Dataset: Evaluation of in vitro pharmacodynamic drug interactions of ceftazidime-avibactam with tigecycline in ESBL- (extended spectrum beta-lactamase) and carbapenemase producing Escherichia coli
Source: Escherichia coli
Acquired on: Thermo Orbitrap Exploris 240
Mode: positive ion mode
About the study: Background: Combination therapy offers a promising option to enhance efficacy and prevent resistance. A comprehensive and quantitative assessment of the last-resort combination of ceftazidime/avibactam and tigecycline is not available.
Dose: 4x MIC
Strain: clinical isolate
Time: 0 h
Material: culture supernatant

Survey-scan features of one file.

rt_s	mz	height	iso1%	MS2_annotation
299	133.1050	5.9e7	3
300	234.1486	7.7e6	-	C14H20NO2+
301	86.0963	3.4e8	5	C5H12N+
301	329.1492	4.5e7	21
301	139.1188	1.1e7	-
303	254.1608	4.2e8	12	C11H20N5O2+
303	371.2285	1.3e7	19	C17H31N4O5+
304	86.0963	2.7e8	-	C5H12N+
307	86.0963	1.4e8	4	C5H12N+
310	122.0810	1.3e7	-
311	217.1544	4.3e7	-
311	116.0704	2.2e7	-
311	260.1425	1.9e7	11	C11H22N3O2S+
313	276.1702	1.3e8	15	C15H22N3O2+
314	320.1635	4.2e7	13	C13H26N3O4S+
314	133.1051	1.6e7	-
314	360.2126	8.7e6	20	C16H30N3O6+
317	217.1544	1.3e8	-
317	228.1704	4.3e7	-	C11H22N3O2+
317	116.0704	2.1e7	-
317	129.1021	9.4e6	8
318	132.1017	2.6e8	-	C6H14NO2+
318	118.0861	8.8e6	-
319	301.1291	1.6e7	17	C15H17N4O3+
320	217.1544	1.6e8	10
321	86.0963	1.2e8	5	C5H12N+
321	411.2598	9.5e6	27
321	72.0806	8.6e6	5
322	374.2282	1.2e7	18
322	87.0996	9.3e6	-
323	139.1188	1.1e7	-
323	534.3491	7.8e6	29
324	132.1017	3.8e8	0	C6H14NO2+
324	228.1703	1.2e8	10	C11H22N3O2+
326	86.0963	1.9e8	0	C5H12N+
326	545.3650	3.0e7	26
326	311.1023	8.8e6	21	C17H15N2O4+
326	69.0697	8.1e6	-
327	132.1017	4.3e8	0	C6H14NO2+
327	318.2018	1.4e8	14	C14H28N3O5+
